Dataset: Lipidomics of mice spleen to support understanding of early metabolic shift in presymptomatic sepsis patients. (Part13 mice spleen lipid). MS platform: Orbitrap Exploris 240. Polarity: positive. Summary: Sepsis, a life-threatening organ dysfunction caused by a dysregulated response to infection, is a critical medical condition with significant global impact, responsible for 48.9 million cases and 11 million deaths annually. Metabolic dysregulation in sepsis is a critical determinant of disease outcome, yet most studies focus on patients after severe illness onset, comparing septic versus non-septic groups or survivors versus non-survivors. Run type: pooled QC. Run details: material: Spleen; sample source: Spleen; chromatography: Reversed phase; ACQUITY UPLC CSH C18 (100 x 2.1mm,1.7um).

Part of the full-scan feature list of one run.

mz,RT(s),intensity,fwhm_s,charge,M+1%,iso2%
825.107,798,4.7e5,8,-,-,-
780.907,798,4.5e5,5,-,-,-
824.983,798,4.4e5,9,-,-,-
763.117,798,4.3e5,3,-,-,-
879.647,798,4.2e5,10,-,-,-
758.562,798,4.1e5,5,-,-,-
872.389,798,4.1e5,6,-,-,-
787.576,798,3.8e5,5,-,-,-
826.734,798,3.7e5,8,2,111,-
841.495,798,3.7e5,7,-,-,-
780.795,798,3.7e5,5,-,-,-
764.781,798,3.6e5,5,-,-,-
784.132,798,3.6e5,4,-,-,-
784.954,798,3.2e5,7,2,118,-
876.141,798,3.2e5,7,-,-,-
1169.615,798,3.1e5,9,-,-,-
927.490,798,3.0e5,11,-,-,-
754.779,798,2.5e5,7,-,-,-
777.574,799,7.4e5,7,-,-,-
850.625,799,7.0e5,7,-,-,-
800.145,799,6.2e5,5,-,-,-
766.121,799,6.0e5,7,-,-,-
775.908,799,5.9e5,9,3,169,-
826.858,799,5.8e5,6,-,-,-
754.890,799,5.4e5,5,-,-,-
826.608,799,5.2e5,7,2,112,-
806.710,799,4.6e5,5,-,-,-
777.461,799,4.6e5,7,-,-,-
812.348,799,4.6e5,7,-,-,-
857.755,799,4.5e5,6,-,-,-
782.244,799,4.4e5,5,-,-,-
771.014,799,4.4e5,7,-,-,-
863.385,799,4.2e5,6,-,-,-
797.140,799,4.2e5,5,-,-,-
761.227,799,3.9e5,5,-,-,-
808.717,799,3.9e5,4,-,-,-
772.680,799,3.9e5,7,-,-,-
759.671,799,3.7e5,5,-,-,-
812.224,799,3.7e5,7,-,-,-
859.758,799,3.7e5,9,-,-,-
857.881,799,3.1e5,5,-,-,-
801.216,799,3.1e5,6,-,-,-
910.668,799,2.9e5,5,-,-,-
811.264,799,2.8e5,8,-,-,-
772.580,799,1.1e6,9,1,41,-
785.581,799,9.2e5,7,-,-,-
788.579,799,7.9e5,6,-,-,-
839.618,799,7.7e5,7,-,-,-
846.622,799,7.6e5,5,-,-,-
783.910,799,7.5e5,3,-,-,-
819.483,799,6.4e5,6,-,-,-
780.685,799,5.9e5,5,-,-,-
950.908,799,5.8e5,8,-,-,-
816.267,799,5.6e5,8,-,-,-
804.929,799,5.4e5,6,-,-,-
779.129,799,5.4e5,8,-,-,-
795.257,799,5.2e5,6,3,88,-
795.143,799,5.0e5,6,3,82,-
810.473,799,4.9e5,7,-,-,-
848.512,799,4.9e5,8,-,-,-
841.614,799,4.7e5,6,-,-,-
869.643,799,4.7e5,11,-,-,-
801.924,799,4.6e5,4,-,-,-
796.920,799,4.6e5,7,-,-,-
793.697,799,4.5e5,5,-,-,-
852.501,799,4.3e5,9,-,-,-
813.976,799,4.3e5,4,-,-,-
874.141,799,4.1e5,4,-,-,-
821.106,799,4.0e5,6,-,-,-
939.303,799,3.7e5,5,-,-,-
789.025,799,3.4e5,3,-,-,-
900.710,799,3.4e5,3,-,-,-
998.291,799,3.3e5,8,-,-,-
833.867,799,3.3e5,7,-,-,-
846.745,799,3.2e5,8,-,-,-
839.494,799,3.1e5,7,-,-,-
813.152,799,3.1e5,5,-,-,-
893.664,799,3.0e5,7,-,-,-
855.628,799,2.8e5,5,-,-,-
786.705,799,2.6e5,5,-,-,-
806.602,800,8.6e5,5,-,-,-
784.022,800,6.2e5,4,-,-,-
828.608,800,5.9e5,6,-,-,-
950.703,800,5.6e5,3,-,-,-
852.252,800,5.5e5,5,-,-,-
767.677,800,5.5e5,5,-,-,-
814.598,800,5.4e5,7,-,-,-
785.916,800,5.3e5,4,-,-,-
790.470,800,5.0e5,5,-,-,-
1183.877,800,5.0e5,6,-,-,-
857.635,800,4.5e5,11,-,-,-
841.244,800,4.5e5,5,-,-,-
788.705,800,4.3e5,8,-,-,-
808.149,800,4.2e5,5,-,-,-
795.364,800,4.1e5,3,-,-,-
939.097,800,4.1e5,5,-,-,-
843.370,800,4.0e5,4,-,-,-
776.078,800,4.0e5,9,-,-,-
769.234,800,3.7e5,5,-,-,-
787.360,800,3.1e5,6,-,-,-
841.369,800,3.0e5,5,-,-,-
870.515,800,3.0e5,5,-,-,-
644.598,801,1.1e6,3,1,43,-
666.580,801,7.6e5,3,-,-,-
791.918,801,4.5e5,6,-,-,-
962.316,801,4.5e5,4,-,-,-
974.125,801,4.0e5,6,-,-,-
1198.388,801,4.0e5,5,-,-,-
798.476,801,3.9e5,5,-,-,-
805.264,801,3.7e5,5,-,-,-
1155.107,801,3.6e5,8,-,-,-
1184.125,801,3.5e5,7,-,-,-
782.133,801,3.4e5,6,3,94,-
810.345,801,3.3e5,7,3,174,-
813.043,801,3.3e5,5,-,-,-
778.911,801,3.2e5,13,-,-,-
764.454,801,3.2e5,4,-,-,-
1111.323,801,3.0e5,7,-,-,-
756.226,801,2.9e5,5,-,-,-
962.714,801,2.8e5,8,-,-,-
835.738,801,2.7e5,5,-,-,-
610.540,801,1.9e6,4,1,38,-
605.585,801,9.8e5,4,-,-,-
626.514,801,8.6e5,4,-,-,-
848.620,801,5.8e5,10,-,-,-
570.547,801,4.9e5,3,-,-,-
772.456,801,4.4e5,9,-,-,-
973.718,801,4.1e5,3,-,-,-
828.651,801,4.1e5,7,-,-,-
973.924,801,3.8e5,4,-,-,-
1212.897,801,3.7e5,6,-,-,-
885.716,801,3.5e5,3,-,-,-
796.809,801,3.4e5,5,-,-,-
828.486,801,3.3e5,6,-,-,-
908.238,802,1.6e6,3,1,85,74
786.914,802,4.7e5,4,-,-,-
962.517,802,4.3e5,5,-,-,-
864.640,802,4.3e5,4,-,-,-
812.099,802,3.9e5,5,-,-,-
884.713,802,3.8e5,3,-,-,-
717.536,802,3.6e5,6,-,-,-
997.342,802,3.4e5,7,-,-,-
741.882,802,3.4e5,3,-,-,-
877.644,802,3.1e5,9,-,-,-
791.806,802,3.1e5,4,-,-,-
765.899,802,2.9e5,5,-,-,-
785.248,802,2.9e5,6,-,-,-
496.421,802,2.0e5,13,-,-,-
802.632,803,9.3e5,7,1,51,-
1197.220,803,6.1e5,21,1,76,-
835.616,803,6.0e5,6,-,-,-
833.610,803,5.5e5,5,-,-,-
985.730,803,5.3e5,7,-,-,-
610.625,803,5.3e5,10,1,38,-
587.549,803,5.0e5,4,-,-,-
775.575,803,4.4e5,10,-,-,-
1008.747,803,4.3e5,12,-,-,-
985.530,803,4.2e5,4,-,-,-
824.279,803,4.1e5,6,3,126,-
624.641,803,4.0e5,4,-,-,-
1213.146,803,3.8e5,7,-,-,-
1227.406,803,3.7e5,7,2,85,-
749.556,803,3.2e5,5,-,-,-
985.935,803,3.0e5,3,-,-,-
809.710,803,2.7e5,5,-,-,-
794.922,803,2.7e5,4,-,-,-
796.698,803,2.6e5,7,-,-,-
798.259,803,2.6e5,5,-,-,-
815.933,803,2.5e5,4,-,-,-
824.448,803,2.4e5,5,-,-,-
570.458,803,2.3e5,14,-,-,-
1072.234,803,1.1e6,5,1,101,84
793.474,803,5.2e5,5,-,-,-
1051.153,803,4.6e5,5,1,73,47
1008.950,803,4.3e5,6,-,-,-
834.291,803,4.3e5,3,-,-,-
1241.919,803,4.1e5,3,-,-,-
997.140,803,4.0e5,6,-,-,-
568.566,803,3.9e5,3,-,-,-
1256.183,803,3.3e5,5,2,113,-
1049.155,803,3.2e5,5,-,-,-
795.031,803,3.2e5,3,-,-,-
853.302,803,2.9e5,5,-,-,-
746.606,803,2.0e5,5,-,-,-
1088.250,804,8.8e5,5,1,60,41
758.222,804,8.1e5,5,1,78,60
1139.255,804,4.4e5,7,-,-,-
1020.358,804,4.2e5,5,-,-,-
844.644,804,4.0e5,4,-,-,-
770.606,804,3.9e5,4,1,51,-
1020.557,804,3.8e5,5,-,-,-
1162.284,804,3.4e5,4,-,-,-
1065.133,804,3.3e5,5,1,90,95
1164.284,804,3.2e5,5,1,85,-
1008.548,804,3.0e5,5,-,-,-
843.797,804,3.0e5,5,-,-,-
964.709,804,2.1e5,5,-,-,-
804.591,805,1.9e6,4,1,53,-
799.669,805,1.3e6,5,1,44,-
1190.316,805,1.3e6,5,1,107,-
